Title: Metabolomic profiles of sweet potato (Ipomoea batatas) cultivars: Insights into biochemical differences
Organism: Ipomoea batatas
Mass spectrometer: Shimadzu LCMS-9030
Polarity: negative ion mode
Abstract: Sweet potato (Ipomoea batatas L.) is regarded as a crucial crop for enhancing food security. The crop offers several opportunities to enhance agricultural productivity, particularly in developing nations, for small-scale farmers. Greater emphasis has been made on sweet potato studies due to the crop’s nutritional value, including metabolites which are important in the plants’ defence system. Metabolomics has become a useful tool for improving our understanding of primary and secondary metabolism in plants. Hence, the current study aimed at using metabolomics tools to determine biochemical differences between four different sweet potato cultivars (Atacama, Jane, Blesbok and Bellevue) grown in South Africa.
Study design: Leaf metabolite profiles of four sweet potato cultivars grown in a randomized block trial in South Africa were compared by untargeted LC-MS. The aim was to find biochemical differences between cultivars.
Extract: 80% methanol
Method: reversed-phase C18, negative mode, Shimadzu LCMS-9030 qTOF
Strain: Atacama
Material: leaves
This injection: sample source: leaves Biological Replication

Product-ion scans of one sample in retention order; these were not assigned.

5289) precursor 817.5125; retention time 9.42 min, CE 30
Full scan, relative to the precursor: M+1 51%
| m/z | rel. int. |
|---|---|
| 817.5135 | 100 |

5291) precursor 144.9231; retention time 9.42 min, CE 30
| m/z | rel. int. |
|---|---|
| 100.9319 | 100 |

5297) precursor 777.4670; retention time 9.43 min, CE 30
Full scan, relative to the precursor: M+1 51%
| m/z | rel. int. |
|---|---|
| 709.4902 | 45 |
| 709.4632 | 22 |
| 279.2325 | 100 |

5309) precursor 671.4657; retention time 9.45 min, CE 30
| m/z | rel. int. |
|---|---|
| 255.2330 | 100 |

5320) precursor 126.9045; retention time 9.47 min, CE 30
| m/z | rel. int. |
|---|---|
| 126.9048 | 100 |

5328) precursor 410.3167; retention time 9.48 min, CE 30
| m/z | rel. int. |
|---|---|
| 410.3146 | 100 |

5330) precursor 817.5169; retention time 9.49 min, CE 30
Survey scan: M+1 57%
| m/z | rel. int. |
|---|---|
| 817.5167 | 100 |
| 124.3505 | 6 |

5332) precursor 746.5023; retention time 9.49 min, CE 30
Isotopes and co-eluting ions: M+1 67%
| m/z | rel. int. |
|---|---|
| 710.5164 | 100 |
| 371.4203 | 42 |

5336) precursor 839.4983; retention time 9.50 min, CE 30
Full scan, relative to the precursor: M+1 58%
| m/z | rel. int. |
|---|---|
| 839.5034 | 100 |

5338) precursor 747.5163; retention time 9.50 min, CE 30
| m/z | rel. int. |
|---|---|
| 747.5192 | 65 |
| 711.5262 | 63 |
| 281.2535 | 100 |

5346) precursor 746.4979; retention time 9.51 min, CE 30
| m/z | rel. int. |
|---|---|
| 710.5221 | 100 |

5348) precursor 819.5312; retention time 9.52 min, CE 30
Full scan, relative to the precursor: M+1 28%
| m/z | rel. int. |
|---|---|
| 819.5289 | 100 |

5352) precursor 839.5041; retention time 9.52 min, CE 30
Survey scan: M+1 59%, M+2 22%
| m/z | rel. int. |
|---|---|
| 839.5010 | 100 |

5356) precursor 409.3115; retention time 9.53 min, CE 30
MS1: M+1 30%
| m/z | rel. int. |
|---|---|
| 409.3121 | 100 |
| 335.2392 | 8 |

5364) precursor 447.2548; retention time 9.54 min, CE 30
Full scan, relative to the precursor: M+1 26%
| m/z | rel. int. |
|---|---|
| 279.2338 | 100 |

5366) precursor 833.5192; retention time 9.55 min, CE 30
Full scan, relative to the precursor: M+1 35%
| m/z | rel. int. |
|---|---|
| 833.5199 | 100 |
| 241.0154 | 12 |

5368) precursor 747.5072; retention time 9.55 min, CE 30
| m/z | rel. int. |
|---|---|
| 281.2466 | 100 |

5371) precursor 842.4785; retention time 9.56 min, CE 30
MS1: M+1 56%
| m/z | rel. int. |
|---|---|
| 796.6293 | 63 |
| 130.9429 | 100 |

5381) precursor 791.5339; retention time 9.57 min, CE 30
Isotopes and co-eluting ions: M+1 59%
| m/z | rel. int. |
|---|---|
| 791.5347 | 100 |

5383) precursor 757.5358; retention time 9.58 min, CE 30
| m/z | rel. int. |
|---|---|
| 711.5279 | 100 |

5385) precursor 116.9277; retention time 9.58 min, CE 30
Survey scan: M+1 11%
| m/z | rel. int. |
|---|---|
| 100.9259 | 100 |

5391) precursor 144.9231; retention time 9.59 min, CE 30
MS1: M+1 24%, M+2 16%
| m/z | rel. int. |
|---|---|
| 100.9333 | 100 |

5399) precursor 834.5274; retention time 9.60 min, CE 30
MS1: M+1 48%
| m/z | rel. int. |
|---|---|
| 834.5240 | 100 |
| 482.8347 | 5 |

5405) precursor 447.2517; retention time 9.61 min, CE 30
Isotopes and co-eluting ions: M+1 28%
| m/z | rel. int. |
|---|---|
| 279.2322 | 100 |

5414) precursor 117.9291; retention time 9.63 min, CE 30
| m/z | rel. int. |
|---|---|
| 100.9255 | 100 |

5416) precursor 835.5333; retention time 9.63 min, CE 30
| m/z | rel. int. |
|---|---|
| 835.5312 | 100 |

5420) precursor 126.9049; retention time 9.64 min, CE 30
| m/z | rel. int. |
|---|---|
| 126.9039 | 100 |

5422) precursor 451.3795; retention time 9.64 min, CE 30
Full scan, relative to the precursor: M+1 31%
| m/z | rel. int. |
|---|---|
| 389.3810 | 100 |

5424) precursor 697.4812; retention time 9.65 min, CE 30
| m/z | rel. int. |
|---|---|
| 281.2409 | 100 |
| 280.2380 | 76 |

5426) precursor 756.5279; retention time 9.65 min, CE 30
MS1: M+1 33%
| m/z | rel. int. |
|---|---|
| 710.5305 | 100 |

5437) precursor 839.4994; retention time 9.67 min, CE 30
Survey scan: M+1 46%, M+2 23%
| m/z | rel. int. |
|---|---|
| 839.5020 | 100 |

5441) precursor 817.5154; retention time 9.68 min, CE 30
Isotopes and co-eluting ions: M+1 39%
| m/z | rel. int. |
|---|---|
| 817.5109 | 100 |

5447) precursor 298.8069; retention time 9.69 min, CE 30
| m/z | rel. int. |
|---|---|
| 126.9040 | 100 |

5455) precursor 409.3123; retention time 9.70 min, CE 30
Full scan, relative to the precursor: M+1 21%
| m/z | rel. int. |
|---|---|
| 409.3127 | 100 |
| 335.2382 | 3 |

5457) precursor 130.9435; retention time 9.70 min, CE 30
| m/z | rel. int. |
|---|---|
| 100.9348 | 100 |

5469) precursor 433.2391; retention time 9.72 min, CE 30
| m/z | rel. int. |
|---|---|
| 152.9963 | 100 |

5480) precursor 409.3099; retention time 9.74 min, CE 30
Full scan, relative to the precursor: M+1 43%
| m/z | rel. int. |
|---|---|
| 409.3118 | 100 |
| 335.2377 | 7 |

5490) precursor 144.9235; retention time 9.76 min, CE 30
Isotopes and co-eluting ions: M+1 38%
| m/z | rel. int. |
|---|---|
| 100.9330 | 100 |

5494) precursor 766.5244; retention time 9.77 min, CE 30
| m/z | rel. int. |
|---|---|
| 730.5522 | 100 |

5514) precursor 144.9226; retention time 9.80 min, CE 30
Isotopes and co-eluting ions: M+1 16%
| m/z | rel. int. |
|---|---|
| 100.9329 | 100 |

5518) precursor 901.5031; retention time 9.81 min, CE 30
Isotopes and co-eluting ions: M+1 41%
| m/z | rel. int. |
|---|---|
| 833.5208 | 100 |

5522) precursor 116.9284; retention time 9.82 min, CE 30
| m/z | rel. int. |
|---|---|
| 100.9257 | 100 |

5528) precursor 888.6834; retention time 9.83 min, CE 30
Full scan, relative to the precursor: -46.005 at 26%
| m/z | rel. int. |
|---|---|
| 842.6708 | 100 |

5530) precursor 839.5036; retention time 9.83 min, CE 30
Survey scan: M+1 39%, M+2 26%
| m/z | rel. int. |
|---|---|
| 839.5009 | 100 |
| 409.1542 | 4 |
| 128.7547 | 3 |

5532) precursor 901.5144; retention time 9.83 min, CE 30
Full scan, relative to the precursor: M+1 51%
| m/z | rel. int. |
|---|---|
| 833.5225 | 100 |

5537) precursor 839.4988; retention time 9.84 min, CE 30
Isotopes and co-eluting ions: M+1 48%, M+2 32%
| m/z | rel. int. |
|---|---|
| 839.5016 | 100 |

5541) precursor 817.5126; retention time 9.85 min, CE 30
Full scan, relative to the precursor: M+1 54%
| m/z | rel. int. |
|---|---|
| 817.5130 | 100 |

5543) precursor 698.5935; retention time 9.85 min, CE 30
| m/z | rel. int. |
|---|---|
| 652.5891 | 100 |

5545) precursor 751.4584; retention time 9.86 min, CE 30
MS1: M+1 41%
| m/z | rel. int. |
|---|---|
| 683.4637 | 50 |
| 277.2177 | 100 |
| 255.2334 | 47 |

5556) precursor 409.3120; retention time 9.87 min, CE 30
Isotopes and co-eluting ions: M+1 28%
| m/z | rel. int. |
|---|---|
| 409.3123 | 100 |
| 335.2362 | 5 |

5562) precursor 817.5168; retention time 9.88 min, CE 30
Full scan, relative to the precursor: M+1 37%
| m/z | rel. int. |
|---|---|
| 817.5180 | 100 |

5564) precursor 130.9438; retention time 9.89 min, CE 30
| m/z | rel. int. |
|---|---|
| 100.9343 | 100 |

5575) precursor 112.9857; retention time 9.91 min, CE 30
| m/z | rel. int. |
|---|---|
| 105.7907 | 100 |

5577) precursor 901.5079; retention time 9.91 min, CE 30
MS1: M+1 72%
| m/z | rel. int. |
|---|---|
| 833.5239 | 100 |

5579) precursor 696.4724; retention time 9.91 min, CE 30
| m/z | rel. int. |
|---|---|
| 415.2250 | 100 |

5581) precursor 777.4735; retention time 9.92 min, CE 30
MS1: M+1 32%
| m/z | rel. int. |
|---|---|
| 709.4829 | 61 |
| 279.2333 | 100 |

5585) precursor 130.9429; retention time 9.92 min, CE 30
| m/z | rel. int. |
|---|---|
| 100.9330 | 100 |

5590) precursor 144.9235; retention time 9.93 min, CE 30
| m/z | rel. int. |
|---|---|
| 100.9335 | 100 |

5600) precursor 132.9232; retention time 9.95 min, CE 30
| m/z | rel. int. |
|---|---|
| 100.9342 | 100 |

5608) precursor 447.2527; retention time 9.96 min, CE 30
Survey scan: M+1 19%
| m/z | rel. int. |
|---|---|
| 279.2335 | 100 |

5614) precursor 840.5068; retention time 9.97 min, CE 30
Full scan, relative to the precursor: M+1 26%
| m/z | rel. int. |
|---|---|
| 840.5005 | 100 |

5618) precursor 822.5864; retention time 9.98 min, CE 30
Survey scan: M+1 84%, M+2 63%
| m/z | rel. int. |
|---|---|
| 786.6161 | 100 |
| 382.3335 | 29 |
| 194.1224 | 15 |

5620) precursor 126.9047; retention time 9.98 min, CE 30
| m/z | rel. int. |
|---|---|
| 126.9053 | 100 |

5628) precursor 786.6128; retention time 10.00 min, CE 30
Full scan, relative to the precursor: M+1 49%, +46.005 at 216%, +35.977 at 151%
| m/z | rel. int. |
|---|---|
| 654.7871 | 100 |

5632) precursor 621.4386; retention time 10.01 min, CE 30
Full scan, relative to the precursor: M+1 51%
| m/z | rel. int. |
|---|---|
| 460.2487 | 100 |

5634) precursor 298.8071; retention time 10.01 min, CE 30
| m/z | rel. int. |
|---|---|
| 126.9046 | 100 |

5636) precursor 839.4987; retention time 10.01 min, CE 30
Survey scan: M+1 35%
| m/z | rel. int. |
|---|---|
| 839.5004 | 100 |

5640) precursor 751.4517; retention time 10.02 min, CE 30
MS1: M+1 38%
| m/z | rel. int. |
|---|---|
| 683.4690 | 70 |
| 277.2191 | 100 |
| 255.2307 | 35 |

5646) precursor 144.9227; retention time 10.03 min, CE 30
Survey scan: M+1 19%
| m/z | rel. int. |
|---|---|
| 100.9322 | 100 |

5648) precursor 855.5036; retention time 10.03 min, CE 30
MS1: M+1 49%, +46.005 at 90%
| m/z | rel. int. |
|---|---|
| 855.5012 | 100 |

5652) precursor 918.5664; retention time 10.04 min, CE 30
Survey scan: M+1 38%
| m/z | rel. int. |
|---|---|
| 130.9442 | 100 |
| 100.9330 | 43 |

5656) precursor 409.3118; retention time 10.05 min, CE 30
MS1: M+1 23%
| m/z | rel. int. |
|---|---|
| 409.3120 | 100 |
| 335.2363 | 9 |

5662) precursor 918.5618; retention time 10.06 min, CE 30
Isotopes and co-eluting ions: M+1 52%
| m/z | rel. int. |
|---|---|
| 450.3987 | 18 |
| 130.9441 | 100 |
| 100.9334 | 59 |

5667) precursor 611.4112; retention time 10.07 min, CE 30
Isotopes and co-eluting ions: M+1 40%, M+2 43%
| m/z | rel. int. |
|---|---|
| 206.8649 | 100 |

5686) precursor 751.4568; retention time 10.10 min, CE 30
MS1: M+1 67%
| m/z | rel. int. |
|---|---|
| 683.4612 | 53 |
| 358.2014 | 8 |
| 277.2171 | 100 |
| 255.2312 | 31 |

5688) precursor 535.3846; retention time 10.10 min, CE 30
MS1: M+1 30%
| m/z | rel. int. |
|---|---|
| 489.3826 | 100 |

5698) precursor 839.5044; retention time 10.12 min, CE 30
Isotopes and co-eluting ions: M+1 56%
| m/z | rel. int. |
|---|---|
| 839.5010 | 100 |

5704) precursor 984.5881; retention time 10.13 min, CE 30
| m/z | rel. int. |
|---|---|
| 644.5270 | 100 |

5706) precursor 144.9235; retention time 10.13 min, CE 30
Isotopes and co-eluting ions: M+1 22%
| m/z | rel. int. |
|---|---|
| 100.9334 | 100 |

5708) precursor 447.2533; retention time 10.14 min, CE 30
| m/z | rel. int. |
|---|---|
| 279.2325 | 100 |

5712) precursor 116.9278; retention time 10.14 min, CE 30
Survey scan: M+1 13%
| m/z | rel. int. |
|---|---|
| 100.9254 | 100 |

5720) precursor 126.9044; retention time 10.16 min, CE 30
| m/z | rel. int. |
|---|---|
| 126.9056 | 100 |

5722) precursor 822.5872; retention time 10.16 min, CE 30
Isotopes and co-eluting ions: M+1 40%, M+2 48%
| m/z | rel. int. |
|---|---|
| 822.5964 | 29 |
| 786.6175 | 100 |

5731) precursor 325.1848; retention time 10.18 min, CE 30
| m/z | rel. int. |
|---|---|
| 325.1838 | 100 |
| 183.0129 | 84 |

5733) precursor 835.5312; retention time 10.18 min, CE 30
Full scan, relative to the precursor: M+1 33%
| m/z | rel. int. |
|---|---|
| 835.5278 | 100 |

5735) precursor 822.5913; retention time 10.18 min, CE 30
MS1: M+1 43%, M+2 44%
| m/z | rel. int. |
|---|---|
| 822.5931 | 32 |
| 786.6155 | 100 |
| 379.1165 | 13 |

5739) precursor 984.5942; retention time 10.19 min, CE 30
| m/z | rel. int. |
|---|---|
| 278.2199 | 71 |
| 277.2220 | 100 |
| 220.6646 | 35 |

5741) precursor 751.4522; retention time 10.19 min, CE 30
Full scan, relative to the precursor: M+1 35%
| m/z | rel. int. |
|---|---|
| 683.4692 | 56 |
| 277.2178 | 100 |
| 255.2324 | 42 |

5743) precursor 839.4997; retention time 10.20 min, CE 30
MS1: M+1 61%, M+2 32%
| m/z | rel. int. |
|---|---|
| 839.4998 | 100 |
| 837.8733 | 6 |

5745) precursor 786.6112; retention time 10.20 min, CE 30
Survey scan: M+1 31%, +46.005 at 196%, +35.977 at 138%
| m/z | rel. int. |
|---|---|
| 382.3329 | 100 |
| 299.3205 | 24 |

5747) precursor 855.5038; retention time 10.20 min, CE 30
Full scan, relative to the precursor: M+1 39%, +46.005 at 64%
| m/z | rel. int. |
|---|---|
| 855.5068 | 100 |
| 190.5021 | 27 |

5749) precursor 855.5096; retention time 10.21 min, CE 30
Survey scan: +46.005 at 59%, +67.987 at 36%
| m/z | rel. int. |
|---|---|
| 855.5048 | 100 |

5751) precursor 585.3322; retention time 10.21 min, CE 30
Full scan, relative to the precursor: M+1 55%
| m/z | rel. int. |
|---|---|
| 393.8602 | 14 |
| 159.0851 | 100 |
| 145.4736 | 10 |

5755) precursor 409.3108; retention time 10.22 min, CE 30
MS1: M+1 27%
| m/z | rel. int. |
|---|---|
| 409.3117 | 100 |
| 335.2382 | 8 |

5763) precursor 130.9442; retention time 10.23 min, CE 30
| m/z | rel. int. |
|---|---|
| 100.9341 | 100 |

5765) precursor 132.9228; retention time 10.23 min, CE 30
| m/z | rel. int. |
|---|---|
| 100.9339 | 100 |

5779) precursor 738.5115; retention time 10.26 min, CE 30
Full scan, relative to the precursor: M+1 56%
| m/z | rel. int. |
|---|---|
| 738.5093 | 49 |
| 279.2336 | 100 |

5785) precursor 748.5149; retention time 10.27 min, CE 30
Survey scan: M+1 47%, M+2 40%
| m/z | rel. int. |
|---|---|
| 712.5409 | 100 |

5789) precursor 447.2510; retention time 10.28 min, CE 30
| m/z | rel. int. |
|---|---|
| 279.2339 | 100 |

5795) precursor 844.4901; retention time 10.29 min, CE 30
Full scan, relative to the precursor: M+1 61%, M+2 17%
| m/z | rel. int. |
|---|---|
| 130.9438 | 100 |
| 100.9337 | 30 |

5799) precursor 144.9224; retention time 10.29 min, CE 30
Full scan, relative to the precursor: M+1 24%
| m/z | rel. int. |
|---|---|
| 100.9329 | 100 |

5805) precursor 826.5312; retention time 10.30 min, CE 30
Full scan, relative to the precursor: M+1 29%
| m/z | rel. int. |
|---|---|
| 112.9845 | 100 |

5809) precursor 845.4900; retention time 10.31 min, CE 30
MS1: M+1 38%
| m/z | rel. int. |
|---|---|
| 817.9197 | 11 |
| 557.8739 | 9 |
| 131.9451 | 37 |
| 130.9435 | 100 |
| 100.9330 | 80 |

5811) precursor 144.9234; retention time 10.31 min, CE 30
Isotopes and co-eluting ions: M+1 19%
| m/z | rel. int. |
|---|---|
| 100.9325 | 100 |

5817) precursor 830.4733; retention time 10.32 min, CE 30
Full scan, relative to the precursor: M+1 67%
| m/z | rel. int. |
|---|---|
| 494.1735 | 6 |
| 116.9280 | 100 |

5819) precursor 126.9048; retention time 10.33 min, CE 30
| m/z | rel. int. |
|---|---|
| 126.9044 | 100 |

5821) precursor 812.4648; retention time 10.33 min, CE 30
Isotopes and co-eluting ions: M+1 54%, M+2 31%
| m/z | rel. int. |
|---|---|
| 812.4673 | 100 |
| 776.4418 | 98 |
| 196.4523 | 18 |

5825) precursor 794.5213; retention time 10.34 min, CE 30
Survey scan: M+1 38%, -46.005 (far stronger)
| m/z | rel. int. |
|---|---|
| 614.4580 | 100 |

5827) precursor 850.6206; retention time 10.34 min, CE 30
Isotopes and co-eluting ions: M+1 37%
| m/z | rel. int. |
|---|---|
| 850.6190 | 60 |
| 814.6447 | 100 |

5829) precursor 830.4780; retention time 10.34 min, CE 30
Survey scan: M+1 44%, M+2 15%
| m/z | rel. int. |
|---|---|
| 116.9279 | 100 |

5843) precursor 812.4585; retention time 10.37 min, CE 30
| m/z | rel. int. |
|---|---|
| 812.4645 | 100 |
| 776.4413 | 85 |
| 616.4008 | 41 |
| 116.9274 | 30 |

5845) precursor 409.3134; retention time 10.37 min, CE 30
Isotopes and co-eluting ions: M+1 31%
| m/z | rel. int. |
|---|---|
| 409.3114 | 100 |
| 335.2386 | 13 |

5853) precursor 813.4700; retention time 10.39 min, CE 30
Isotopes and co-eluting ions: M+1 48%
| m/z | rel. int. |
|---|---|
| 813.4691 | 100 |
| 777.4464 | 83 |

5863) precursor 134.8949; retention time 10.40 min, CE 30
| m/z | rel. int. |
|---|---|
| 132.4861 | 100 |

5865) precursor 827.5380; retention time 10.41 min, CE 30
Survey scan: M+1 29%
| m/z | rel. int. |
|---|---|
| 713.5408 | 63 |
| 112.9856 | 100 |

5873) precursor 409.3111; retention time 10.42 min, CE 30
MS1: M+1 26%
| m/z | rel. int. |
|---|---|
| 409.3123 | 100 |
| 335.2376 | 11 |

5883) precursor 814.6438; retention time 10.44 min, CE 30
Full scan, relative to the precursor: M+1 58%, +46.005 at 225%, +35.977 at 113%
| m/z | rel. int. |
|---|---|
| 410.3677 | 100 |

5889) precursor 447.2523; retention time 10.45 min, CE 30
| m/z | rel. int. |
|---|---|
| 279.2330 | 100 |
